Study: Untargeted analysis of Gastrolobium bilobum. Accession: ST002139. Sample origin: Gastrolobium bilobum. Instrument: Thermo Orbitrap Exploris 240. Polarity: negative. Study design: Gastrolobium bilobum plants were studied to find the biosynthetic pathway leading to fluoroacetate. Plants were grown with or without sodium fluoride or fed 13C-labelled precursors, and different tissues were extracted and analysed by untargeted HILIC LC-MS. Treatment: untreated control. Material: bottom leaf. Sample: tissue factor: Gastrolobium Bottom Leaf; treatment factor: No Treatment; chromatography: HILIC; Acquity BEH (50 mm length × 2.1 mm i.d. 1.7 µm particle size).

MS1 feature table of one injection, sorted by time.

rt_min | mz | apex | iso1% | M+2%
0.17 | 219.950 | 8.6e4 | - | -
0.17 | 99.926 | 8.4e4 | - | -
0.17 | 540.272 | 8.0e4 | - | -
0.17 | 263.165 | 6.8e4 | - | -
0.17 | 145.942 | 6.8e4 | - | -
0.17 | 395.190 | 6.0e4 | - | -
0.17 | 351.868 | 5.9e4 | - | -
0.17 | 157.931 | 5.9e4 | - | -
0.17 | 199.007 | 5.6e4 | - | -
0.17 | 290.140 | 5.0e4 | - | -
0.17 | 315.893 | 4.9e4 | - | -
0.17 | 145.931 | 4.9e4 | - | -
0.17 | 72.993 | 4.7e4 | - | -
0.17 | 382.333 | 4.6e5 | 31 | -
0.17 | 80.975 | 3.2e5 | - | -
0.17 | 412.192 | 3.0e5 | 44 | -
0.17 | 128.960 | 2.8e5 | - | -
0.17 | 580.339 | 2.7e5 | 40 | -
0.17 | 195.139 | 2.5e5 | - | -
0.17 | 383.190 | 1.9e5 | - | -
0.17 | 395.244 | 1.9e5 | - | -
0.17 | 530.085 | 1.6e5 | - | -
0.17 | 191.056 | 1.5e5 | - | -
0.17 | 372.304 | 1.3e5 | - | -
0.17 | 291.200 | 1.2e5 | - | -
0.17 | 338.161 | 1.1e5 | - | -
0.17 | 537.294 | 1.1e5 | - | -
0.17 | 399.323 | 1.1e5 | - | -
0.17 | 353.201 | 9.0e4 | - | -
0.17 | 191.020 | 9.0e4 | - | -
0.17 | 396.247 | 8.5e4 | - | -
0.17 | 556.459 | 8.2e4 | - | -
0.17 | 511.328 | 7.8e4 | - | -
0.17 | 317.140 | 7.7e4 | - | -
0.17 | 437.256 | 7.6e4 | - | -
0.17 | 227.060 | 6.5e4 | - | -
0.17 | 187.098 | 6.2e4 | - | -
0.17 | 177.096 | 5.9e4 | - | -
0.17 | 221.155 | 5.1e4 | - | -
0.17 | 225.150 | 4.9e4 | - | -
0.17 | 103.004 | 4.8e4 | - | -
0.17 | 251.095 | 4.7e4 | - | -
0.17 | 311.169 | 5.4e5 | 18 | -
0.17 | 325.184 | 3.8e5 | 21 | -
0.17 | 297.153 | 3.2e5 | 17 | -
0.17 | 117.019 | 2.2e5 | - | -
0.17 | 189.932 | 1.9e5 | - | -
0.17 | 393.196 | 1.8e5 | - | -
0.17 | 277.184 | 1.7e5 | - | -
0.17 | 379.195 | 1.7e5 | - | -
0.17 | 566.004 | 1.5e5 | - | -
0.17 | 265.148 | 1.5e5 | - | -
0.17 | 528.087 | 1.4e5 | - | -
0.17 | 60.780 | 1.4e5 | - | -
0.17 | 339.200 | 1.4e5 | - | -
0.17 | 596.334 | 1.3e5 | 30 | -
0.17 | 503.066 | 1.3e5 | - | -
0.17 | 216.088 | 1.2e5 | - | -
0.17 | 82.972 | 1.1e5 | - | -
0.17 | 477.254 | 1.1e5 | - | -
0.17 | 501.069 | 1.1e5 | - | -
0.17 | 78.919 | 1.1e5 | - | -
0.17 | 291.135 | 1.1e5 | - | -
0.17 | 80.917 | 1.1e5 | - | -
0.17 | 303.160 | 9.5e4 | - | -
0.17 | 305.216 | 9.2e4 | - | -
0.17 | 171.066 | 9.0e4 | - | -
0.17 | 146.923 | 8.6e4 | - | -
0.17 | 285.065 | 8.5e4 | - | -
0.17 | 294.135 | 7.2e4 | - | -
0.17 | 279.161 | 6.2e4 | - | -
0.17 | 401.158 | 6.1e4 | - | -
0.17 | 60.558 | 5.5e4 | - | -
0.17 | 118.924 | 5.3e4 | - | -
0.17 | 194.082 | 5.2e4 | - | -
0.17 | 101.934 | 3.0e5 | - | -
0.17 | 534.989 | 2.9e5 | 32 | -
0.17 | 403.306 | 2.0e5 | - | -
0.17 | 410.291 | 2.0e5 | - | -
0.17 | 393.278 | 1.8e5 | - | -
0.17 | 440.223 | 1.3e5 | - | -
0.17 | 165.019 | 1.1e5 | - | -
0.17 | 211.134 | 9.7e4 | - | -
0.17 | 540.983 | 8.4e4 | - | -
0.17 | 337.213 | 7.9e4 | - | -
0.17 | 62.985 | 7.8e4 | - | -
0.17 | 194.924 | 7.7e4 | - | -
0.17 | 419.203 | 7.1e4 | - | -
0.17 | 409.223 | 6.6e4 | - | -
0.17 | 317.212 | 6.6e4 | - | -
0.17 | 197.009 | 5.9e4 | - | -
0.17 | 297.244 | 5.7e4 | - | -
0.18 | 397.307 | 5.2e5 | 31 | -
0.18 | 395.291 | 4.3e5 | 26 | -
0.18 | 398.327 | 3.5e5 | - | -
0.18 | 355.176 | 1.7e5 | - | -
0.18 | 685.260 | 1.7e5 | - | -
0.18 | 562.008 | 1.7e5 | 24 | -
0.18 | 683.262 | 1.5e5 | 50 | -
0.18 | 277.145 | 1.4e5 | - | -
0.18 | 386.283 | 1.3e5 | - | -
0.18 | 298.120 | 1.2e5 | - | -
0.18 | 57.976 | 1.0e5 | - | -
0.18 | 396.312 | 9.0e4 | - | -
0.18 | 397.205 | 8.5e4 | - | -
0.18 | 327.163 | 8.2e4 | - | -
0.18 | 377.197 | 8.1e4 | - | -
0.18 | 281.950 | 7.4e4 | - | -
0.18 | 117.929 | 7.4e4 | - | -
0.18 | 301.111 | 6.7e4 | - | -
0.18 | 280.119 | 6.5e4 | - | -
0.18 | 395.207 | 6.2e4 | - | -
0.18 | 166.051 | 5.4e4 | - | -
0.18 | 177.092 | 5.0e4 | - | -
0.18 | 211.098 | 4.9e5 | - | -
0.18 | 430.317 | 4.6e5 | - | -
0.18 | 433.284 | 3.9e5 | 20 | 46
0.18 | 564.006 | 2.7e5 | 22 | -
0.18 | 353.161 | 2.2e5 | 18 | 83
0.18 | 285.909 | 2.2e5 | - | -
0.18 | 325.166 | 1.9e5 | - | -
0.18 | 413.302 | 1.9e5 | 34 | -
0.18 | 271.082 | 1.5e5 | - | -
0.18 | 280.155 | 1.2e5 | - | -
0.18 | 239.903 | 1.1e5 | - | -
0.18 | 439.306 | 1.0e5 | - | -
0.18 | 441.297 | 9.3e4 | - | -
0.18 | 308.150 | 7.8e4 | - | -
0.18 | 313.165 | 6.0e4 | - | -
0.18 | 297.047 | 5.8e4 | - | -
0.18 | 267.124 | 5.6e4 | - | -
0.18 | 384.192 | 5.1e4 | - | -
0.18 | 295.192 | 5.0e4 | - | -
0.18 | 425.253 | 4.8e4 | - | -
0.18 | 427.281 | 3.3e5 | 21 | -
0.18 | 418.273 | 3.1e5 | 35 | 26
0.18 | 299.259 | 3.0e5 | 23 | -
0.18 | 458.287 | 2.2e5 | - | -
0.18 | 335.891 | 2.1e5 | - | -
0.18 | 420.289 | 1.8e5 | - | -
0.18 | 432.271 | 1.7e5 | - | -
0.18 | 152.035 | 1.3e5 | - | -
0.18 | 169.834 | 1.2e5 | - | -
0.18 | 446.222 | 1.1e5 | - | -
0.18 | 376.262 | 9.9e4 | - | -
0.18 | 387.287 | 8.5e4 | - | -
0.18 | 158.975 | 8.0e4 | - | -
0.18 | 411.287 | 6.6e4 | - | -
0.18 | 465.293 | 6.6e4 | - | -
0.18 | 303.145 | 6.5e4 | - | -
0.18 | 422.286 | 6.3e4 | - | -
0.18 | 387.251 | 5.8e4 | - | -
0.18 | 230.028 | 5.7e4 | - | -
0.18 | 371.153 | 5.7e4 | - | -
0.18 | 457.293 | 5.0e4 | - | -
0.18 | 364.286 | 5.0e4 | - | -
0.18 | 168.030 | 4.8e4 | - | -
0.18 | 165.031 | 3.0e5 | - | -
0.18 | 384.215 | 2.3e5 | 26 | -
0.18 | 311.223 | 2.3e5 | 19 | -
0.18 | 281.139 | 2.1e5 | - | -
0.18 | 403.281 | 1.7e5 | - | -
0.18 | 242.946 | 1.3e5 | - | -
0.18 | 455.263 | 1.2e5 | - | -
0.18 | 491.240 | 9.1e4 | - | -
0.18 | 443.277 | 9.1e4 | - | -
0.18 | 167.837 | 8.1e4 | - | -
0.18 | 200.986 | 7.6e4 | - | -
0.18 | 297.207 | 6.2e4 | - | -
0.18 | 459.203 | 5.9e4 | - | -
0.18 | 297.171 | 5.4e4 | - | -
0.18 | 179.046 | 4.9e4 | - | -
0.18 | 182.897 | 4.8e4 | - | -
0.18 | 138.020 | 5.2e5 | - | -
0.18 | 501.269 | 4.4e5 | 34 | -
0.18 | 473.283 | 4.3e5 | 49 | 7
0.18 | 311.150 | 2.6e5 | - | -
0.18 | 421.141 | 2.1e5 | - | -
0.18 | 295.155 | 1.6e5 | - | -
0.18 | 220.098 | 1.6e5 | - | -
0.18 | 238.072 | 1.5e5 | - | -
0.18 | 385.235 | 1.5e5 | - | -
0.18 | 249.149 | 8.9e4 | - | -
0.18 | 281.176 | 6.9e4 | - | -
0.18 | 210.077 | 6.9e4 | - | -
0.18 | 307.155 | 6.1e4 | - | -
0.18 | 341.161 | 5.8e4 | - | -
0.18 | 197.020 | 5.7e4 | - | -
0.18 | 283.155 | 5.3e4 | - | -
0.18 | 323.187 | 5.2e4 | - | -
0.18 | 251.165 | 4.9e4 | - | -
0.18 | 416.156 | 4.7e4 | - | -
0.19 | 403.208 | 3.0e5 | 29 | 29
0.19 | 518.259 | 1.8e5 | - | -
0.19 | 271.228 | 1.7e5 | - | -
0.19 | 394.220 | 1.5e5 | - | -
0.19 | 377.230 | 1.4e5 | - | -
0.19 | 325.202 | 1.4e5 | - | -
0.19 | 283.191 | 1.3e5 | - | -
0.19 | 321.140 | 1.1e5 | - | -
0.19 | 309.207 | 1.1e5 | - | -
0.19 | 376.188 | 1.0e5 | - | -
0.19 | 417.261 | 9.8e4 | - | -
0.19 | 401.230 | 9.3e4 | - | -
0.19 | 327.181 | 8.0e4 | - | -
0.19 | 384.276 | 5.9e4 | - | -
0.19 | 325.129 | 5.4e4 | - | -
0.19 | 444.297 | 5.0e4 | - | -
0.19 | 385.296 | 4.8e4 | - | -
0.19 | 240.161 | 3.4e5 | - | -
0.19 | 418.220 | 3.3e5 | 23 | -
0.19 | 121.030 | 3.1e5 | - | -
0.19 | 312.994 | 3.0e5 | - | -
0.19 | 446.313 | 2.3e5 | - | -
0.19 | 309.171 | 2.3e5 | 17 | -
0.19 | 432.333 | 1.9e5 | - | -
0.19 | 499.172 | 1.8e5 | 26 | -
0.19 | 449.279 | 1.7e5 | 32 | 30
0.19 | 179.010 | 1.3e5 | - | -
0.19 | 180.900 | 1.2e5 | - | -
0.19 | 361.995 | 9.6e4 | - | -
0.19 | 255.160 | 9.6e4 | - | -
0.19 | 434.214 | 9.0e4 | - | -
0.19 | 487.249 | 7.6e4 | - | -
0.19 | 285.117 | 7.3e4 | - | -
0.19 | 401.266 | 7.0e4 | - | -
0.19 | 174.982 | 7.0e4 | - | -
0.19 | 363.973 | 6.3e4 | - | -
0.19 | 283.978 | 5.2e4 | - | -
0.19 | 267.953 | 5.1e4 | - | -
0.19 | 424.253 | 5.0e4 | - | -
0.19 | 182.046 | 4.9e4 | - | -
0.19 | 391.201 | 4.7e4 | - | -
0.19 | 274.177 | 4.6e5 | 13 | -
0.19 | 320.183 | 4.5e5 | 12 | -
0.19 | 433.328 | 3.8e5 | 31 | -
0.19 | 416.338 | 2.9e5 | 25 | -
0.19 | 209.155 | 2.6e5 | - | -
0.19 | 299.150 | 2.5e5 | 19 | -
0.19 | 449.324 | 2.1e5 | - | -
0.19 | 200.104 | 2.1e5 | - | -
0.19 | 267.066 | 1.6e5 | - | -
0.19 | 313.239 | 1.6e5 | - | -
0.19 | 313.072 | 1.5e5 | - | -
0.19 | 287.044 | 1.4e5 | - | -
0.19 | 241.039 | 1.4e5 | - | -
0.19 | 406.309 | 1.1e5 | - | -
0.19 | 436.284 | 9.9e4 | - | -
0.19 | 237.964 | 8.8e4 | - | -
0.19 | 315.051 | 8.3e4 | - | -
0.19 | 203.104 | 8.2e4 | - | -
0.19 | 447.166 | 8.0e4 | - | -
0.19 | 316.140 | 7.8e4 | - | -
0.19 | 492.293 | 7.3e4 | - | -
0.19 | 254.140 | 7.0e4 | - | -
0.19 | 312.152 | 6.8e4 | - | -
0.19 | 335.223 | 5.4e4 | - | -
0.19 | 416.204 | 5.3e4 | - | -
0.19 | 155.071 | 4.8e4 | - | -
0.19 | 447.307 | 5.4e5 | 25 | -
0.19 | 165.056 | 4.1e5 | - | -
0.19 | 99.020 | 2.5e5 | - | -
0.19 | 310.154 | 1.6e5 | - | -
0.19 | 287.086 | 9.6e4 | - | -
0.19 | 199.061 | 9.4e4 | - | -
0.19 | 245.067 | 8.6e4 | - | -
0.19 | 259.119 | 7.3e4 | - | -
0.19 | 209.070 | 6.1e4 | - | -
0.19 | 171.832 | 5.6e4 | - | -
0.19 | 479.298 | 5.1e4 | - | -
0.19 | 68.014 | 4.8e4 | - | -
0.20 | 219.099 | 5.2e5 | - | -
0.20 | 463.302 | 3.5e5 | 24 | -
0.20 | 356.171 | 1.8e5 | - | -
0.20 | 483.162 | 1.5e5 | - | -
0.20 | 407.169 | 8.4e4 | - | -
0.20 | 196.958 | 7.6e4 | - | -
0.20 | 176.035 | 6.3e4 | - | -
0.20 | 341.233 | 5.2e4 | - | -
0.20 | 466.172 | 1.9e5 | 32 | -
0.20 | 407.253 | 1.6e5 | - | -
0.20 | 321.211 | 1.2e5 | - | -
0.20 | 241.145 | 1.2e5 | - | -
0.20 | 439.190 | 9.4e4 | - | -
0.20 | 66.010 | 7.9e4 | - | -
0.20 | 485.196 | 7.3e4 | - | -
0.20 | 229.181 | 6.3e4 | - | -
0.20 | 453.258 | 3.1e5 | - | -
0.20 | 186.920 | 2.6e5 | - | -
0.20 | 475.071 | 1.7e5 | - | -
0.20 | 395.244 | 1.6e5 | - | -
0.20 | 458.240 | 1.5e5 | - | -
0.20 | 134.895 | 9.6e4 | - | -
0.20 | 345.203 | 5.1e4 | - | -
0.20 | 313.202 | 4.4e5 | - | -
0.20 | 331.188 | 4.2e5 | 12 | -
0.20 | 315.254 | 3.4e5 | 17 | -
0.20 | 183.005 | 3.0e5 | - | -
0.20 | 500.092 | 3.0e5 | 23 | 96
0.20 | 135.971 | 2.4e5 | - | -
0.20 | 227.129 | 1.9e5 | 12 | -
0.20 | 303.156 | 1.7e5 | - | -
0.20 | 382.185 | 1.5e5 | 25 | -
0.20 | 473.074 | 1.2e5 | - | -
0.20 | 195.066 | 1.1e5 | - | -
0.20 | 307.195 | 9.1e4 | - | -
0.20 | 304.169 | 8.3e4 | - | -
0.20 | 320.146 | 8.3e4 | - | -
0.20 | 351.220 | 8.1e4 | - | -
0.20 | 112.937 | 7.7e4 | - | -
0.20 | 333.167 | 7.4e4 | - | -
0.20 | 171.030 | 7.1e4 | - | -
0.20 | 215.165 | 6.3e4 | - | -
0.20 | 439.153 | 5.2e4 | - | -
0.21 | 249.149 | 1.1e5 | - | -
0.21 | 378.250 | 9.4e4 | - | -
0.21 | 435.271 | 5.0e4 | - | -
0.21 | 259.155 | 4.7e4 | - | -
0.21 | 216.099 | 3.2e5 | - | -
0.21 | 279.095 | 3.0e5 | - | -
0.21 | 495.257 | 1.8e5 | 30 | 38
0.21 | 299.223 | 1.5e5 | - | -
0.21 | 239.056 | 1.3e5 | - | -
0.21 | 51.031 | 1.3e5 | - | -
0.21 | 207.078 | 1.0e5 | - | -
0.21 | 330.092 | 8.5e4 | - | -
0.21 | 337.205 | 8.4e4 | - | -
0.21 | 573.273 | 8.3e4 | - | -
0.21 | 527.267 | 7.6e4 | - | -
0.21 | 270.073 | 5.5e4 | - | -
0.21 | 57.976 | 3.7e5 | - | -
0.21 | 314.013 | 2.7e5 | - | -
0.21 | 225.113 | 1.4e5 | - | -
0.21 | 279.163 | 1.0e5 | - | -
0.21 | 259.003 | 9.9e4 | - | -
0.21 | 200.020 | 9.2e4 | - | -
0.21 | 393.197 | 8.6e4 | - | -
0.21 | 323.189 | 6.6e4 | - | -
0.21 | 312.124 | 6.4e4 | - | -
0.21 | 174.926 | 4.7e4 | - | -
0.21 | 299.186 | 3.3e5 | 14 | -
0.21 | 155.874 | 1.9e5 | - | -
0.21 | 254.176 | 1.8e5 | 17 | -
0.21 | 285.207 | 1.8e5 | 26 | -
0.21 | 158.925 | 1.7e5 | - | -
0.21 | 332.022 | 1.2e5 | - | -
0.21 | 420.236 | 1.1e5 | - | -
0.21 | 314.206 | 1.0e5 | - | -
0.21 | 157.872 | 1.0e5 | - | -
0.21 | 178.880 | 8.7e4 | - | -
0.21 | 345.132 | 7.0e4 | - | -
0.22 | 225.017 | 2.7e5 | - | -
0.22 | 449.324 | 1.3e5 | - | -
0.22 | 213.113 | 9.8e4 | - | -
0.22 | 259.191 | 7.8e4 | - | -
0.22 | 488.243 | 5.6e4 | - | -
0.22 | 381.231 | 5.6e4 | - | -
0.22 | 472.249 | 3.7e5 | 26 | -
0.22 | 211.061 | 2.3e5 | 10 | -
0.22 | 455.259 | 1.2e5 | 27 | -
0.22 | 409.253 | 1.2e5 | - | -
0.22 | 287.223 | 6.4e4 | - | -
0.22 | 180.067 | 6.1e4 | - | -
0.22 | 266.996 | 5.8e4 | - | -
0.22 | 205.072 | 5.4e4 | - | -
0.22 | 161.914 | 4.8e4 | - | -
0.22 | 329.233 | 4.6e5 | 21 | -
0.22 | 271.192 | 3.6e5 | 18 | -
0.22 | 315.051 | 1.8e5 | - | -
0.22 | 219.950 | 7.7e4 | - | -
0.22 | 233.986 | 7.0e4 | - | -
0.22 | 223.098 | 5.3e4 | - | -
0.22 | 285.171 | 5.2e4 | - | -
0.22 | 157.051 | 4.7e4 | - | -
0.22 | 173.926 | 2.8e5 | - | -
0.22 | 267.160 | 1.6e5 | - | -
0.22 | 129.936 | 1.3e5 | - | -
0.22 | 308.121 | 1.3e5 | - | -
0.22 | 201.150 | 1.1e5 | - | -
0.22 | 270.208 | 8.5e4 | - | -
0.22 | 197.963 | 7.4e4 | - | -
0.22 | 254.140 | 6.2e4 | - | -
0.22 | 151.040 | 5.5e4 | - | -
0.23 | 141.092 | 1.7e5 | - | -
0.23 | 199.098 | 1.1e5 | - | -
0.23 | 159.066 | 8.8e4 | - | -
0.23 | 213.880 | 8.3e4 | - | -
0.23 | 353.201 | 8.1e4 | - | -
0.23 | 351.214 | 6.3e4 | - | -
0.23 | 363.214 | 5.6e4 | - | -
0.23 | 224.909 | 5.5e4 | - | -
0.23 | 171.832 | 5.0e4 | - | -
0.23 | 349.209 | 2.0e5 | - | -
0.23 | 366.199 | 2.0e5 | - | -
0.23 | 115.015 | 1.8e5 | - | -
0.23 | 404.193 | 1.5e5 | 30 | -
0.23 | 327.218 | 1.5e5 | 30 | -
0.23 | 257.103 | 1.4e5 | - | -
0.23 | 339.180 | 1.4e5 | - | -
0.23 | 474.234 | 1.1e5 | - | -
